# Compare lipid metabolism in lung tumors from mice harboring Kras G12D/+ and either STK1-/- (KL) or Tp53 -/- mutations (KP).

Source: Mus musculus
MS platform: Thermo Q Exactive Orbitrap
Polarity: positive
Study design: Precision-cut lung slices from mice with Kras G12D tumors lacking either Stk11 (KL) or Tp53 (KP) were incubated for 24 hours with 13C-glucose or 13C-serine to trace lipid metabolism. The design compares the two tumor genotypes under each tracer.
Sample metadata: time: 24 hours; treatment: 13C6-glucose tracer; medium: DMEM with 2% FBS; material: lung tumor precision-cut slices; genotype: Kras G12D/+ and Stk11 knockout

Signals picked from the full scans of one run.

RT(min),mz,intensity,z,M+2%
8.57,543.419,2.7e6,1,5
8.59,600.403,1.6e6,1,10
8.60,732.479,2.1e6,1,8
8.73,925.727,1.5e6,1,20
8.74,700.453,1.4e6,1,7
8.76,830.554,1.8e6,1,11
8.77,520.400,1.2e6,1,6
8.78,508.377,5.0e6,1,3
8.79,809.678,2.8e6,1,9
8.79,565.400,2.1e6,1,6
8.79,806.668,1.6e6,1,22
8.80,538.387,2.7e6,1,5
8.81,508.412,3.2e6,1,5
8.82,510.392,4.5e6,1,5
8.87,699.497,1.3e6,1,9
8.89,501.371,1.9e6,1,5
8.95,654.332,1.4e6,1,7
9.00,828.539,1.4e6,1,-
9.05,706.502,1.2e6,-,-
9.07,522.415,3.0e6,1,5
9.14,731.570,1.1e6,1,10
9.17,734.569,1.5e6,1,12
9.23,793.628,1.7e6,1,14
9.24,771.646,2.2e6,1,12
9.27,552.403,2.3e6,1,8
9.29,790.559,3.9e6,1,-
9.40,578.418,1.3e6,1,8
9.51,788.544,3.6e6,1,-
9.52,508.436,1.6e6,1,17
9.60,557.209,4.4e6,1,4
9.67,604.433,1.8e6,1,11
9.68,925.725,2.2e6,1,22
9.68,823.657,1.3e6,1,16
9.69,622.444,1.1e6,1,8
9.75,538.423,1.5e6,1,5
9.77,763.598,1.6e6,1,76
9.77,814.559,1.5e6,1,-
9.77,761.591,1.3e6,1,-
9.77,751.558,1.3e6,1,13
9.77,773.631,1.1e6,1,102
9.79,748.548,2.2e6,1,-
9.83,606.476,4.1e6,1,6
9.83,803.543,2.9e6,1,14
9.91,673.589,1.7e6,1,12
9.91,849.694,1.5e6,1,18
9.97,746.533,5.2e6,1,-
10.01,606.449,1.1e6,1,10
10.04,620.491,1.0e6,1,-
10.07,759.929,1.2e6,2,-
10.08,711.647,1.2e6,1,13
10.09,657.234,4.4e6,1,6
10.09,862.624,2.2e6,1,18
10.09,1518.852,1.2e6,1,40
10.10,510.451,4.1e6,1,18
10.10,1540.834,1.2e6,1,40
10.12,710.496,4.6e6,1,9
10.12,693.469,2.9e6,1,9
10.12,580.433,2.8e6,1,9
10.12,524.466,2.7e6,1,10
10.12,715.451,2.7e6,1,9
10.16,697.511,1.7e6,1,15
10.17,694.501,1.8e6,1,15
10.17,777.573,1.4e6,1,-
10.18,872.527,1.1e6,-,-
10.19,775.490,2.4e6,1,12
10.19,815.483,1.1e6,1,-
10.19,810.527,1.9e6,1,-
10.19,793.501,1.2e6,1,-
10.20,823.567,1.4e6,1,31
10.20,749.543,1.2e6,1,-
10.22,606.449,7.3e6,1,9
10.22,922.776,3.1e6,-,-
10.22,609.458,1.5e6,1,-
10.22,734.496,1.2e6,1,-
10.23,774.564,3.0e6,1,-
10.23,545.456,3.0e6,1,-
10.23,822.564,2.5e6,-,-
10.23,727.490,1.1e6,1,-
10.23,709.479,1.1e6,1,-
10.24,814.559,1.5e6,1,-
10.25,820.548,3.7e6,1,-
10.25,722.532,1.5e6,1,16
10.26,798.564,3.9e6,1,9
10.26,741.467,3.0e6,1,11
10.26,564.401,1.2e6,1,-
10.27,638.336,1.2e6,1,-
10.28,621.309,4.3e6,1,7
10.28,784.512,1.6e6,1,-
10.28,738.518,1.1e6,-,-
10.29,697.657,4.2e6,1,13
10.29,958.643,2.8e6,1,20
10.29,595.471,2.2e6,1,-
10.30,550.481,3.4e6,1,11
10.30,841.641,1.3e6,1,17
10.30,742.531,1.2e6,1,-
10.31,719.485,8.3e6,1,11
10.31,889.498,3.8e6,1,15
10.31,890.562,3.0e6,1,13
10.32,867.516,8.5e6,1,15
10.32,831.495,6.1e6,1,15
10.32,796.548,5.7e6,1,-
10.32,855.525,2.9e6,1,7
10.32,571.471,2.7e6,1,-
10.32,760.511,1.5e6,1,-
10.32,898.543,1.3e6,1,-
10.32,873.536,1.3e6,-,-
10.33,988.941,1.6e6,-,-
10.34,860.543,7.7e6,1,15
10.34,843.517,4.1e6,1,15
10.34,807.495,3.1e6,1,18
10.34,831.525,1.7e6,1,-
10.34,850.541,1.6e6,1,-
10.35,825.506,9.0e6,1,13
10.35,536.467,3.5e6,1,12
10.35,665.525,3.4e6,1,77
10.35,658.502,2.3e6,-,-
10.35,673.552,1.7e6,1,-
10.35,865.498,1.5e6,1,-
10.35,866.563,1.3e6,1,18
10.35,675.559,1.2e6,1,39
10.36,650.475,8.8e6,1,15
10.36,661.512,5.0e6,1,95
10.36,657.498,2.9e6,-,-
10.36,989.944,1.2e6,-,-
10.37,836.543,1.1e7,1,-
10.37,653.485,9.1e6,1,23
10.37,819.516,7.1e6,1,14
10.37,783.495,5.4e6,1,13
10.37,659.505,4.3e6,1,-
10.37,669.538,2.1e6,1,97
10.37,807.525,1.9e6,1,13
10.37,656.495,1.7e6,-,-
10.37,842.563,1.6e6,1,11
10.37,590.479,1.2e6,1,-
10.38,772.548,9.5e6,1,-
10.38,753.574,1.3e6,1,-
10.39,841.498,2.5e6,1,-
10.39,756.517,2.0e6,1,-
10.40,753.506,4.0e6,1,15
10.40,788.544,2.1e6,1,-
10.40,771.517,1.9e6,1,15
10.40,547.519,1.1e6,1,-
10.41,810.527,4.9e6,1,-
10.41,793.500,2.7e6,1,-
10.41,535.472,2.5e6,1,-
10.41,735.495,2.3e6,1,-
10.42,621.487,4.8e6,1,10
10.43,540.503,4.2e6,1,8
10.43,729.543,1.4e6,1,-
10.44,776.580,2.0e6,1,-
10.44,1489.995,1.4e6,1,50
10.44,801.572,1.1e6,1,-
10.45,921.773,9.0e6,-,-
10.45,934.639,2.9e6,1,20
10.45,600.497,2.6e6,1,-
10.45,635.474,1.7e6,1,-
10.45,721.501,1.1e6,1,-
10.45,685.479,1.0e6,1,-
10.46,673.527,8.6e6,1,8
10.46,767.482,5.8e6,1,-
10.46,632.464,4.7e6,1,11
10.46,576.497,4.0e6,1,-
10.46,874.543,3.9e6,1,-
10.46,857.517,2.7e6,1,-
10.46,768.547,1.6e6,1,-
10.46,637.481,1.2e6,1,-
10.46,877.558,1.2e6,1,-
10.46,725.512,1.1e6,-,-
10.46,886.560,2.2e6,-,-
10.46,851.521,2.1e6,1,19
10.47,692.522,1.2e6,1,-
10.49,748.548,6.5e6,1,8
10.49,852.559,3.0e6,1,14
10.49,924.559,1.5e6,1,23
10.49,927.569,1.2e6,1,-
10.50,884.543,4.0e6,1,16
10.50,833.515,1.1e6,1,-
10.52,550.562,3.3e6,1,-
10.52,717.467,3.2e6,1,-
10.52,876.559,2.4e6,-,-
10.52,859.533,1.6e6,-,-
10.53,534.508,7.2e6,-,-
10.53,540.528,5.3e6,1,-
10.53,533.505,3.8e6,-,-
10.53,542.535,3.2e6,1,-
10.53,544.542,3.0e6,1,-
10.53,728.565,2.2e6,1,93
10.53,1389.964,1.9e6,1,38
10.53,529.492,1.9e6,-,-
10.53,726.558,1.9e6,1,-
10.53,724.552,1.5e6,1,-
10.53,709.532,1.2e6,1,-
10.53,740.605,1.2e6,1,74
10.53,536.515,9.1e6,1,-
10.53,538.522,8.3e6,1,-
10.53,718.532,6.1e6,1,15
10.53,532.502,5.1e6,-,-
10.53,546.549,4.3e6,1,-
10.53,701.505,4.1e6,1,14
10.53,548.555,4.1e6,1,-
